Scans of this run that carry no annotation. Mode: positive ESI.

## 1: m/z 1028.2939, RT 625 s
strong (>30%): 195.036 1028.285
medium (5-30%): 116.966 177.021 196.038 341.013 355.068 356.064 371.097 373.094 429.072 445.130 879.728
weak (<5%): 152.989 171.149 196.066 207.030 223.073 225.054 266.995 282.051 342.011 357.056 357.082 359.029 430.091 575.488

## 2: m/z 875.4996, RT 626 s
strong (>30%): 575.500 576.504 577.515 578.520 601.515 602.521 603.532
medium (5-30%): 604.536 857.756 858.759
weak (<5%): 121.102 135.117 239.237 245.227 247.242 263.237 265.253 313.274 337.273 339.289 573.485 573.656 574.489 599.589 839.741 840.749 871.959 872.965

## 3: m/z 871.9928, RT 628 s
strong (>30%): 184.079 573.490 574.480 686.623
medium (5-30%): 355.063

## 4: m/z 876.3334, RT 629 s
strong (>30%): 575.501 576.504 577.515 578.519 601.516 602.520
medium (5-30%): 603.529 604.535 858.758
weak (<5%): 239.237 245.226 263.237 264.240 265.252 266.256 313.273 339.289 573.485 574.489 579.524 840.746 859.765 872.973

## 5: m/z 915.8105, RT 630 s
strong (>30%): 915.807
medium (5-30%): 59.063 610.869 611.876 612.883
weak (<5%): 609.865 613.890 905.751 912.826 912.871

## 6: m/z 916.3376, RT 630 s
strong (>30%): 611.876 612.882 916.334
medium (5-30%): 610.869 613.887
weak (<5%): 59.063 614.892

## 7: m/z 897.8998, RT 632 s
strong (>30%): 589.516 591.534 601.511 603.531
medium (5-30%): 573.481 575.487 575.507 598.497 599.496 600.489 600.500 602.512 615.521 617.554 880.747
weak (<5%): 184.073 265.256 551.508 573.516 573.707 589.935 598.235 599.524 600.524 603.496 615.548 624.470 880.716

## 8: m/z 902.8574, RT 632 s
strong (>30%): 601.514 602.520 603.524 604.535 605.538 885.779
medium (5-30%): 599.501 600.505 867.766 899.894
weak (<5%): 263.237 264.240 265.252 266.257 339.289 340.292 341.298 575.496 576.505 577.509 578.522 579.524 606.553 607.553 628.535 629.541 631.557 884.777

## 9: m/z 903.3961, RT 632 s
strong (>30%): 601.514 602.520 603.524 604.535 605.539
medium (5-30%): 600.505 885.778
weak (<5%): 263.237 264.239 265.251 266.256 339.289 340.293 577.510 578.518 579.526 599.500 606.547 607.554 628.534 629.541 867.767 886.780 899.890

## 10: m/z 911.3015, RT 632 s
strong (>30%): 911.298
medium (5-30%): 600.521 606.843 607.841 607.862 608.863 609.865 610.878 611.876 613.888 905.753
weak (<5%): 297.071 371.100 562.533 599.508 602.523 603.508 603.542 607.809 609.843 609.884 612.875 627.533 628.536 905.800 906.739 906.778 906.806

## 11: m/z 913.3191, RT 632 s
strong (>30%): 913.319
medium (5-30%): 591.534 608.859 609.866 610.874 611.876 612.884
weak (<5%): 262.242 287.238 577.526 589.529 599.500 603.523 604.536 607.857 608.915 611.501 613.519 613.885 615.532 625.511 628.620 630.624 639.526 830.731 894.849 894.862 895.770

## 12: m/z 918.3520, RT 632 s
strong (>30%): 613.889 918.349
medium (5-30%): 612.882 614.891

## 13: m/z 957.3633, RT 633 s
strong (>30%): 599.499 601.517 603.534 627.533 629.548 957.356
medium (5-30%): 59.065 339.291 367.314 577.499 625.536 631.568 657.544 891.789 909.786 939.774 939.816 939.833
weak (<5%): 151.147 245.223 247.244 273.255 319.264 652.540 653.554 675.525 891.759 940.812

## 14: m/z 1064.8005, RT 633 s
strong (>30%): 906.751 906.790 1064.794
medium (5-30%): 195.040 355.071 371.100 373.097 445.126 446.119 869.773 870.726 870.750 905.738 905.793
weak (<5%): 182.190 193.018 223.061 281.050 341.023 357.068 359.026 371.134 372.102 372.113 429.080 429.099 869.738 900.789

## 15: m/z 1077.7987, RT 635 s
strong (>30%): 195.036 883.759 1077.798
medium (5-30%): 882.744 919.768
weak (<5%): 116.969 217.020 226.977 244.947 551.505 577.527 632.572 850.769 850.803 851.749 851.807 855.773 856.709 856.734 871.741 881.735 882.771 888.798 995.734 1030.831

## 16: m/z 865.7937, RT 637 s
strong (>30%): 865.792
medium (5-30%): 59.063 551.499 577.513
weak (<5%): 239.237 265.254 313.275 549.488 556.497 564.501 565.507 566.514 567.518 575.680 578.524 578.884 579.088 579.273 579.455 579.528 583.535 591.522 592.533 603.528 605.541 609.533 805.611 863.004

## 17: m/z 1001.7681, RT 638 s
strong (>30%): 195.036 881.760 1001.776
medium (5-30%): 116.969 577.514 603.542 856.763 919.768 941.760
weak (<5%): 134.978 143.118 152.997 195.062 578.525 855.706 855.753 856.711 887.996 941.792 984.686

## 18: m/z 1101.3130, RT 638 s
strong (>30%): 355.071 371.102 907.715 907.772 1101.314
medium (5-30%): 221.085 266.995 281.057 295.110 297.091 299.061 341.026 356.074 357.066 372.102 429.082 429.102 445.108 445.133 446.107 1057.715
weak (<5%): 106.857 372.124 373.103 430.085

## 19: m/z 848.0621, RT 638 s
strong (>30%): 549.482 574.493 575.487 575.505 576.492 602.521 789.664 812.844
medium (5-30%): 548.466 550.479 662.600 662.637

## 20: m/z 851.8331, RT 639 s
strong (>30%): 551.501 552.504 577.516 578.519
medium (5-30%): 550.489
weak (<5%): 239.237 265.252 313.273 549.485 576.664 579.531 580.534 606.550 834.756 849.042

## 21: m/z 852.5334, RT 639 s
strong (>30%): 552.503 577.516 578.519 579.523
medium (5-30%): 551.499 553.508
weak (<5%): 239.236 549.485 550.488 580.534

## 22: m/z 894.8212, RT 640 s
strong (>30%): 575.502 577.514 579.528 603.531 894.815
medium (5-30%): 59.062 239.241 247.242 265.256 313.276 339.285 578.530 578.889 579.090 579.281 605.539
weak (<5%): 123.121 263.233 549.484 578.497 579.459 601.607 605.294 829.648 841.763 847.669 859.727 876.763

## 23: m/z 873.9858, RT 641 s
strong (>30%): 184.075 574.489 575.502 576.499 599.504 600.505 688.628 856.755
medium (5-30%): 573.460 573.482 576.530 578.507 600.524 601.511 601.542 602.515 800.723 856.715 856.793
weak (<5%): 193.890 203.069

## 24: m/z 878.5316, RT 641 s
strong (>30%): 577.516 578.521 579.526 604.537
medium (5-30%): 575.500 576.505 580.536 581.539 603.532 605.541
weak (<5%): 265.253 266.256 606.549 607.557 860.777 861.780

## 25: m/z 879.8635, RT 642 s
strong (>30%): 577.509 578.518 579.523 580.527 604.535 605.539 606.543
medium (5-30%): 576.504 581.536 582.541 603.531 862.782
weak (<5%): 265.251 266.254 575.499 607.553 608.559 876.979

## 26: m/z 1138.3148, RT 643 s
strong (>30%): 253.090 1138.317
medium (5-30%): 195.036 281.052 341.019 355.072 356.070 359.042 371.098 372.101 429.089 430.088 445.114 502.298 503.105 1120.004
weak (<5%): 59.065 267.002 297.081 372.116 431.092 504.108 519.132 634.644 877.786 908.786 909.780 952.753

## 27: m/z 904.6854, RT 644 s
strong (>30%): 602.519 603.527 604.535 605.539 606.550 607.553
medium (5-30%): 601.515 887.791
weak (<5%): 263.236 264.239 265.251 266.256 339.288 340.292 575.499 576.504 577.510 578.520 579.520 630.550 631.554 869.781 886.793 901.907

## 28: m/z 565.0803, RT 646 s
strong (>30%): 195.036 371.056
medium (5-30%): 310.992 329.011 565.077
weak (<5%): 116.970 184.852 268.940 268.955 295.002 353.040 369.858

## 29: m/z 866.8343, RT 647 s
strong (>30%): 565.511 566.519 567.523 578.520 579.522 592.537 593.540
medium (5-30%): 551.500 552.505 553.505 564.503 577.516 581.541 591.534 606.549 607.551
weak (<5%): 550.488 563.503 580.537 594.545 595.547 849.787 864.010

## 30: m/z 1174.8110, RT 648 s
strong (>30%): 355.069 1174.825
medium (5-30%): 281.050 341.017 371.102 429.091 445.118 446.121 519.135 575.503 730.569 788.634 877.730
weak (<5%): 297.081 342.016 356.073 372.102 430.087 503.110 538.369 573.489 597.486 599.508 853.738 879.727 896.779 980.774 1157.947

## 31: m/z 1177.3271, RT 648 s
strong (>30%): 1177.324
medium (5-30%): 281.052 341.017 355.070 356.066 357.065 371.102 372.099 373.099 429.086 431.086 445.117 730.563
weak (<5%): 339.297 344.020 430.085 446.115 447.119 480.308 505.117 878.726 878.840 921.799 996.975 1159.021 1159.073 1159.977 1160.059

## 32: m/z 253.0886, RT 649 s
strong (>30%): 59.063 116.969 195.037
medium (5-30%): 134.980 253.091
weak (<5%): 88.938 114.954 150.956 152.989

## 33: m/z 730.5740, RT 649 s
strong (>30%): 339.288 392.291 730.570
weak (<5%): 265.252 294.312 338.215 466.325 712.563

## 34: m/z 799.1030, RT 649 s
strong (>30%): 217.018 411.045
medium (5-30%): 605.073 799.096
weak (<5%): 393.034 524.531 587.068 725.713

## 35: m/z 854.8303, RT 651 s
strong (>30%): 552.506 553.507 580.536 581.540
medium (5-30%): 551.499 579.534
weak (<5%): 239.236 608.566 609.573 852.060

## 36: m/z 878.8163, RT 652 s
strong (>30%): 577.514 579.529 605.545 878.808
medium (5-30%): 551.500
weak (<5%): 239.237 247.242 265.252 267.268 313.273 341.305 549.484 575.664 603.603 607.559 861.785 875.986

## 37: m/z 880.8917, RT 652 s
strong (>30%): 578.519 579.523 580.534 581.537 606.550 607.554
medium (5-30%): 577.515 605.547
weak (<5%): 239.237 265.252 266.255 267.266 551.499 552.504 553.507 608.564 609.570 863.789 877.985

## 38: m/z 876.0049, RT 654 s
strong (>30%): 575.501 576.507 577.518 578.518 601.519 602.522
medium (5-30%): 590.521 603.533 604.537 690.648 858.771
weak (<5%): 263.236 265.243 339.294 561.499 577.579 590.553 689.644 704.565

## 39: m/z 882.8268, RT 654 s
strong (>30%): 882.825
medium (5-30%): 579.524 580.527 581.536 582.538 583.553 607.560 608.559 609.561
weak (<5%): 266.262 552.506 553.506 554.504 577.517 578.524 578.650 579.568 579.669 582.561 606.549 865.788

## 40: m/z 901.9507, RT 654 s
strong (>30%): 601.516 602.522 604.534
medium (5-30%): 600.515 603.533 884.776
weak (<5%): 263.238 339.291 576.491 599.501 600.496 628.543

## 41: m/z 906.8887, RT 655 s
strong (>30%): 604.536 605.542 606.551 607.555
medium (5-30%): 577.512 578.521 579.523 603.533 608.568 609.570 632.566 633.572 889.810
weak (<5%): 265.253 266.256 267.265 341.304 575.501 576.504 631.563 635.585 871.802 903.915

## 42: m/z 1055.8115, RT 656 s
strong (>30%): 195.036 631.561 1055.811
medium (5-30%): 116.969 601.519 603.535 605.554 629.555 633.575 657.582 871.769
weak (<5%): 355.068 371.101 429.079 430.083 575.505 580.531 785.600 867.820 872.800 873.801 883.756 897.776 909.790 913.801 935.809 1037.999 1038.767

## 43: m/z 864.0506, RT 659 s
strong (>30%): 563.538 564.542 590.558
medium (5-30%): 577.517 578.520 589.555 604.537 846.793
weak (<5%): 535.507 562.524 566.558 591.568 592.569 603.532 605.541 606.542

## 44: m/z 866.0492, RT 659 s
strong (>30%): 579.531
medium (5-30%): 564.540 565.543 566.547 578.516 590.555 591.561 592.555 848.806
weak (<5%): 551.496 563.538 577.522 580.531 589.554 605.543 606.543 862.980

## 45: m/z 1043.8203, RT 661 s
strong (>30%): 195.036 1043.814
medium (5-30%): 961.808
weak (<5%): 116.968 134.980 879.734 885.762 923.793 923.809 948.622 948.660 949.806 962.658 983.757 1008.698 1026.716

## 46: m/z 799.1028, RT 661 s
strong (>30%): 217.018 411.046
medium (5-30%): 605.074 799.112
weak (<5%): 393.038 525.466 553.505 587.057 587.084 651.614

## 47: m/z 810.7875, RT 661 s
strong (>30%): 537.522
medium (5-30%): 551.501 565.548 792.657 810.784
weak (<5%): 184.072 264.266 523.455 625.510 627.534 630.605 630.647 631.608 648.637 712.625 751.531 752.548 793.754 793.776

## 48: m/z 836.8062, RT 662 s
strong (>30%): 537.522 563.536 836.802
medium (5-30%): 551.503 565.553 577.514 819.777
weak (<5%): 535.508 549.491 565.512 591.567 651.541

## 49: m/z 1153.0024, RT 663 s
strong (>30%): 1153.000
medium (5-30%): 573.486 575.502 599.500 601.516 853.723 855.740 879.742 881.756 1135.971
weak (<5%): 237.081 571.467 577.522 597.487 603.529 857.752 879.806 912.778 912.810 985.754 1057.744 1057.768 1075.756 1087.802 1117.849 1117.906 1135.871 1149.274

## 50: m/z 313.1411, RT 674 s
strong (>30%): 91.054 105.030 149.022 269.032 313.139
medium (5-30%): 62.983 62.998 65.044 144.985 226.989
weak (<5%): 104.994 187.027

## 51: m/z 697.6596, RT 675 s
strong (>30%): 59.063 697.660
medium (5-30%): 599.502 680.435
weak (<5%): 577.515 577.539

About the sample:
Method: positive ion mode
Run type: pooled QC
Dataset: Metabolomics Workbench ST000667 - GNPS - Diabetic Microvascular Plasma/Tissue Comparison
